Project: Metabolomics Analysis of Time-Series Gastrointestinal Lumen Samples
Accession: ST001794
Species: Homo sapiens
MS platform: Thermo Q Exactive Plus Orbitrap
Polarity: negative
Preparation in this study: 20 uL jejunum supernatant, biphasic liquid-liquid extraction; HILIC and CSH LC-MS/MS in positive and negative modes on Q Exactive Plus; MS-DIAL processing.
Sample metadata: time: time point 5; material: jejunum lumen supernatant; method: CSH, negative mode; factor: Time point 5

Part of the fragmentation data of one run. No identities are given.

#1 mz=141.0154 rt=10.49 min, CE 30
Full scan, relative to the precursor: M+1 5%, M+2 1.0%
ion at 72.0995, 71 | ion at 73.0139, 71 | ion at 77.0850, 100 | ion at 88.0610, 87 | ion at 90.8788, 89
ion at 94.8835, 78 | ion at 100.1366, 74 | ion at 109.9635, 70 | ion at 115.9537, 76 | ion at 119.9047, 78
ion at 137.0736, 69 | ion at 137.8192, 69 | ion at 138.0972, 80

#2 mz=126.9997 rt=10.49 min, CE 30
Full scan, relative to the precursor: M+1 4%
ion at 86.5860, 100 | ion at 94.6422, 97

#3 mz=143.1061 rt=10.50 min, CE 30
ion at 88.1654, 18 | ion at 94.1738, 16 | ion at 143.1063, 100

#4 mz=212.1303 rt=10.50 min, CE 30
ion at 92.0490, 31 | ion at 134.0268, 6 | ion at 136.0424, 25 | ion at 140.9999, 34 | ion at 146.0959, 49
ion at 148.1116, 100 | ion at 156.0108, 22

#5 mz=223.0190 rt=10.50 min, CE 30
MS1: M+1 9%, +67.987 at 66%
ion at 99.0047, 4 | ion at 141.0154, 100 | ion at 141.0514, 3

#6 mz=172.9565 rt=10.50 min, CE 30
ion at 76.9685, 2 | ion at 154.9149, 1 | ion at 154.9458, 100 | ion at 172.9565, 20

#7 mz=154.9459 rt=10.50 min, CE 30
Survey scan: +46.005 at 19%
ion at 72.9915, 21 | ion at 73.0278, 3 | ion at 81.0996, 1 | ion at 111.0438, 1 | ion at 141.1471, 2
ion at 154.9458, 100

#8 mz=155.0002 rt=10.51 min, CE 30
ion at 72.9916, 100 | ion at 73.0278, 12 | ion at 82.8730, 6 | ion at 98.0218, 5

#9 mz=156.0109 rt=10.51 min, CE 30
ion at 75.9854, 1 | ion at 78.9718, 3 | ion at 79.9795, 3 | ion at 88.0021, 1 | ion at 92.0490, 47
ion at 156.0110, 100

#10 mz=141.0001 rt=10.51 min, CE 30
ion at 81.0297, 100 | ion at 98.8176, 77 | ion at 119.1143, 92 | ion at 121.3934, 74

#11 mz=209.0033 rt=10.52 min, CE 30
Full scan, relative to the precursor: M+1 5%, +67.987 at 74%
ion at 76.9683, 4 | ion at 84.9891, 4 | ion at 93.9007, 2 | ion at 97.0114, 2 | ion at 126.9997, 100
ion at 127.0358, 3 | ion at 141.0156, 21 | ion at 166.9830, 4 | ion at 167.8329, 2 | ion at 180.0266, 2

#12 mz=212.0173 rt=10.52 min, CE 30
ion at 92.0490, 32 | ion at 136.0421, 26 | ion at 140.9999, 35 | ion at 146.0960, 48 | ion at 148.1116, 100
ion at 156.0109, 25

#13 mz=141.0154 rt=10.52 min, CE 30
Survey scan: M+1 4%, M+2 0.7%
ion at 73.8741, 74 | ion at 74.9223, 70 | ion at 76.0386, 71 | ion at 81.1098, 66 | ion at 87.1067, 73
ion at 97.0240, 76 | ion at 100.0463, 100 | ion at 108.9967, 70 | ion at 109.8663, 80 | ion at 116.0775, 74
ion at 127.0247, 61 | ion at 127.8402, 82 | ion at 128.1634, 87 | ion at 130.0317, 82 | ion at 131.9408, 73

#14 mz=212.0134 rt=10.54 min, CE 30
ion at 92.0490, 28 | ion at 134.0266, 5 | ion at 136.0423, 21 | ion at 140.9998, 34 | ion at 146.0959, 51
ion at 148.1116, 100 | ion at 156.0110, 21

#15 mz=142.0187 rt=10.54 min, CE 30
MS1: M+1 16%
ion at 117.1004, 100

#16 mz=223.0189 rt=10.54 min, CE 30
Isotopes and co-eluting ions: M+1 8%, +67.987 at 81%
ion at 99.0049, 5 | ion at 141.0154, 100 | ion at 141.0505, 4

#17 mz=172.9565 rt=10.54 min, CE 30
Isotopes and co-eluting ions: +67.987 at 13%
ion at 76.9684, 3 | ion at 154.9459, 100 | ion at 154.9769, 1 | ion at 172.9565, 20

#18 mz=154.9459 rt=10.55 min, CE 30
ion at 72.9915, 25 | ion at 73.0280, 5 | ion at 110.0209, 1 | ion at 124.9804, 1 | ion at 154.9458, 100

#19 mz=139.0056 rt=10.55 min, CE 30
ion at 71.0744, 3 | ion at 85.0134, 3 | ion at 96.9585, 100 | ion at 139.0052, 31

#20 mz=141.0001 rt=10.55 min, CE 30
ion at 120.3031, 100 | ion at 131.7550, 95

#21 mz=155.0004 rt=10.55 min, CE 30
ion at 71.0100, 7 | ion at 72.9916, 100 | ion at 73.0280, 9 | ion at 113.0581, 6

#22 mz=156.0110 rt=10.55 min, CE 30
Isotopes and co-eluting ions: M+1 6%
ion at 73.0224, 1 | ion at 76.9909, 1 | ion at 78.9718, 3 | ion at 79.9795, 4 | ion at 92.0108, 1
ion at 92.0490, 47 | ion at 113.9254, 1 | ion at 156.0110, 100

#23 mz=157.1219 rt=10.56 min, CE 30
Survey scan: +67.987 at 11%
ion at 75.0072, 33 | ion at 89.0229, 13 | ion at 93.0523, 5 | ion at 94.9521, 2 | ion at 98.9375, 21
ion at 113.0954, 4 | ion at 113.9247, 100 | ion at 157.1219, 98

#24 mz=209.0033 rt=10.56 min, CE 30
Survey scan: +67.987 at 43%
ion at 84.9892, 5 | ion at 89.8952, 2 | ion at 99.0051, 2 | ion at 115.1176, 2 | ion at 126.9997, 100
ion at 127.0361, 3 | ion at 141.0157, 24 | ion at 166.9826, 2 | ion at 174.0160, 3 | ion at 191.0564, 3

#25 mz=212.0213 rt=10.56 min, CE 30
ion at 92.0490, 31 | ion at 134.0265, 5 | ion at 136.0421, 23 | ion at 140.9999, 34 | ion at 146.0959, 46
ion at 148.1116, 100 | ion at 156.0111, 22 | ion at 212.0245, 11

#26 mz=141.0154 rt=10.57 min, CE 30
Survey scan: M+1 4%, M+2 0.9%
ion at 73.9233, 94 | ion at 74.9446, 90 | ion at 81.0841, 94 | ion at 83.9826, 96 | ion at 85.1018, 82
ion at 85.9963, 96 | ion at 88.8939, 91 | ion at 92.0961, 94 | ion at 123.1525, 94 | ion at 125.1172, 86
ion at 134.9027, 94 | ion at 137.8436, 100

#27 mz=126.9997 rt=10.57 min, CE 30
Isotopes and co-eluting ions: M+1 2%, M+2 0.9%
ion at 71.3805, 100 | ion at 72.4034, 95

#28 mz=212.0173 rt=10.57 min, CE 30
ion at 92.0490, 29 | ion at 134.0266, 5 | ion at 136.0421, 26 | ion at 141.0000, 31 | ion at 146.0959, 50
ion at 148.1116, 100 | ion at 156.0110, 21

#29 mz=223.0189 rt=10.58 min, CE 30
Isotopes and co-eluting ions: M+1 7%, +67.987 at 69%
ion at 99.0047, 5 | ion at 141.0154, 100 | ion at 141.0495, 4 | ion at 176.9478, 1

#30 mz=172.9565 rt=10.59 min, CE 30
ion at 76.9684, 2 | ion at 154.9458, 100 | ion at 172.9565, 21

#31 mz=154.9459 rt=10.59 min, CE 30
ion at 72.9916, 23 | ion at 73.0278, 2 | ion at 94.9787, 2 | ion at 154.9459, 100

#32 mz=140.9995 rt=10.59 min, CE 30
ion at 72.5573, 100 | ion at 79.1876, 85 | ion at 83.8249, 91

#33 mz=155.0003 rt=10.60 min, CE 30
ion at 72.9916, 100 | ion at 73.0280, 12 | ion at 121.1267, 6

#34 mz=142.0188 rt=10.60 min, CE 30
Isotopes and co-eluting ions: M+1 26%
ion at 89.5362, 99 | ion at 105.3645, 100 | ion at 116.5933, 92

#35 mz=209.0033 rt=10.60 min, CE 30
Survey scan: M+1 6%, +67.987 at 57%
ion at 76.9688, 4 | ion at 84.9891, 4 | ion at 126.9997, 100 | ion at 127.0366, 3 | ion at 141.0154, 27
ion at 141.0522, 2 | ion at 191.0553, 4

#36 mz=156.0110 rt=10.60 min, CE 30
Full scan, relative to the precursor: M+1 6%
ion at 78.9718, 3 | ion at 79.9795, 4 | ion at 92.0490, 43 | ion at 124.9537, 1 | ion at 156.0109, 100

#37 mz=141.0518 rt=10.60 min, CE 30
ion at 106.0098, 100

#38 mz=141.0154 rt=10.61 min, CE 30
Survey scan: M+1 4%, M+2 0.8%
ion at 101.3589, 100

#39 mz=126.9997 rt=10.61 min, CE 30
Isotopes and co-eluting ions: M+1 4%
ion at 70.2296, 94 | ion at 86.7139, 100 | ion at 90.0858, 97 | ion at 109.7707, 85 | ion at 114.2746, 95

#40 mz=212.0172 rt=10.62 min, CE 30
ion at 92.0490, 33 | ion at 134.0266, 6 | ion at 136.0421, 24 | ion at 140.9998, 32 | ion at 146.0959, 50
ion at 148.1116, 100 | ion at 156.0108, 21

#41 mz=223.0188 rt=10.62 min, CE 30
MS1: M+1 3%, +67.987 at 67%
ion at 99.0049, 4 | ion at 141.0154, 100 | ion at 141.0519, 3

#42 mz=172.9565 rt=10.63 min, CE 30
ion at 76.9683, 2 | ion at 154.9149, 1 | ion at 154.9458, 100 | ion at 172.9565, 19

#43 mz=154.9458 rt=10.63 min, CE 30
ion at 70.3700, 1 | ion at 72.9915, 20 | ion at 73.0278, 5 | ion at 76.6160, 1 | ion at 76.7509, 1
ion at 76.8563, 1 | ion at 154.9458, 100

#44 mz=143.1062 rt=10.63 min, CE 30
ion at 83.9123, 19 | ion at 100.1107, 18 | ion at 143.1062, 100

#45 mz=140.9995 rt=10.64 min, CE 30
ion at 71.4862, 94 | ion at 75.1952, 100

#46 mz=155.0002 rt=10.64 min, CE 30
ion at 72.9915, 100 | ion at 73.0278, 11 | ion at 76.0583, 6 | ion at 137.0585, 8

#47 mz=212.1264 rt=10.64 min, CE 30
ion at 92.0490, 33 | ion at 134.0266, 5 | ion at 136.0421, 23 | ion at 141.0000, 34 | ion at 146.0959, 48
ion at 148.1116, 100 | ion at 156.0110, 24 | ion at 212.1232, 8

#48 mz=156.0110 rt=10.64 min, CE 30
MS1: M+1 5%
ion at 78.9718, 3 | ion at 79.9795, 3 | ion at 92.0490, 41 | ion at 102.0050, 1 | ion at 156.0110, 100

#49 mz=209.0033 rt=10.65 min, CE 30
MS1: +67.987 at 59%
ion at 79.0222, 2 | ion at 81.9212, 2 | ion at 84.9887, 3 | ion at 126.9996, 100 | ion at 141.0153, 23
ion at 166.9817, 2 | ion at 184.8203, 2

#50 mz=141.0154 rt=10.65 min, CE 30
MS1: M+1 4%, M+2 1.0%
ion at 74.1805, 93 | ion at 74.8604, 100 | ion at 115.1390, 100

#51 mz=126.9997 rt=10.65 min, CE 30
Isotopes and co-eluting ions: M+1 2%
ion at 126.9040, 100

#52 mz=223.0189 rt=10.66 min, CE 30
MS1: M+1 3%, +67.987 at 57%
ion at 99.0048, 4 | ion at 141.0154, 100 | ion at 141.0511, 3

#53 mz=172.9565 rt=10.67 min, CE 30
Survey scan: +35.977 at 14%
ion at 76.9686, 2 | ion at 154.9458, 100 | ion at 154.9763, 1 | ion at 172.9565, 20

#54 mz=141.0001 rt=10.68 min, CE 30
ion at 79.6285, 91 | ion at 79.9205, 93 | ion at 82.4897, 87 | ion at 87.6910, 99 | ion at 116.8192, 96
ion at 126.6234, 100

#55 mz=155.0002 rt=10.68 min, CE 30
ion at 72.9915, 100 | ion at 73.0278, 11 | ion at 94.9788, 5 | ion at 97.0250, 5

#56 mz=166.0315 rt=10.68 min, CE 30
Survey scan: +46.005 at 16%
ion at 76.9680, 93 | ion at 148.0210, 100 | ion at 150.0088, 80 | ion at 164.0168, 90

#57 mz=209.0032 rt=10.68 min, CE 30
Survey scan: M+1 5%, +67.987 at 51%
ion at 76.9684, 4 | ion at 84.9891, 4 | ion at 126.9997, 100 | ion at 127.0360, 3 | ion at 141.0155, 26
ion at 166.9818, 2 | ion at 171.1234, 2 | ion at 191.0546, 2 | ion at 203.9560, 2

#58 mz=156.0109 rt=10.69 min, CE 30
ion at 78.9717, 2 | ion at 79.9794, 3 | ion at 92.0490, 45 | ion at 119.9029, 1 | ion at 156.0109, 100

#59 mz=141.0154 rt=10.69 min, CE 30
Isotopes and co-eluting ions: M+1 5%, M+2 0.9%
ion at 77.4121, 100 | ion at 85.2894, 95

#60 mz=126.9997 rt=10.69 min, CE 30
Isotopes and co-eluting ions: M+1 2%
ion at 116.0205, 100

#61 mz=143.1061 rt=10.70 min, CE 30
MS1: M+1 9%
ion at 87.0240, 19 | ion at 120.9411, 14 | ion at 143.1060, 100

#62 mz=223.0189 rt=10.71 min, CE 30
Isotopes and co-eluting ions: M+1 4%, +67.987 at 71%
ion at 99.0049, 5 | ion at 141.0154, 100 | ion at 141.0500, 4

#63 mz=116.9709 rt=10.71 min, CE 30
ion at 76.2022, 46 | ion at 99.9241, 100 | ion at 108.7538, 43

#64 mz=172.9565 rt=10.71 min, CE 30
ion at 76.9685, 2 | ion at 127.1107, 1 | ion at 154.9153, 1 | ion at 154.9458, 100 | ion at 172.9565, 19

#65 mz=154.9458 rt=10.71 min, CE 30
ion at 72.9915, 22 | ion at 73.0277, 2 | ion at 87.0072, 1 | ion at 94.9791, 1 | ion at 111.0431, 2
ion at 154.9459, 100

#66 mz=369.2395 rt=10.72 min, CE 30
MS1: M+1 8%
ion at 87.4065, 76 | ion at 89.5576, 78 | ion at 124.5836, 85 | ion at 151.1111, 77 | ion at 203.1385, 100
ion at 292.0214, 78

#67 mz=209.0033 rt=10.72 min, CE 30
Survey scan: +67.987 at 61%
ion at 84.9893, 3 | ion at 94.9791, 2 | ion at 99.0046, 2 | ion at 111.8607, 2 | ion at 126.9997, 100
ion at 141.0154, 25 | ion at 147.0474, 2 | ion at 166.9834, 3 | ion at 191.0557, 3

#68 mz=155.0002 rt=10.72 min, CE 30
ion at 72.9916, 100 | ion at 73.0280, 10 | ion at 83.0474, 5 | ion at 94.9788, 5

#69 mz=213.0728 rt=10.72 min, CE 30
ion at 92.0492, 15 | ion at 93.0523, 20 | ion at 136.0424, 16 | ion at 137.0460, 10 | ion at 140.9998, 18
ion at 142.0033, 18 | ion at 146.0956, 5 | ion at 147.0995, 47 | ion at 148.1115, 10 | ion at 149.1151, 100
ion at 156.0112, 10 | ion at 157.0145, 13

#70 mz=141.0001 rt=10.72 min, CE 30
ion at 137.4159, 100

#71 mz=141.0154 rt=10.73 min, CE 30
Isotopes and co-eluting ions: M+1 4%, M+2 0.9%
ion at 72.8054, 85 | ion at 87.6121, 85 | ion at 138.7996, 100

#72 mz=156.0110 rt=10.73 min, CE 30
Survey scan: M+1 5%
ion at 78.9717, 2 | ion at 79.9737, 1 | ion at 79.9796, 5 | ion at 92.0490, 46 | ion at 156.0110, 100

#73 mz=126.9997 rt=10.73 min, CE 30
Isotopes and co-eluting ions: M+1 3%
ion at 116.8789, 85 | ion at 122.0969, 100

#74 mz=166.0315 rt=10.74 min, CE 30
ion at 91.9958, 86 | ion at 96.0063, 100 | ion at 122.0593, 97
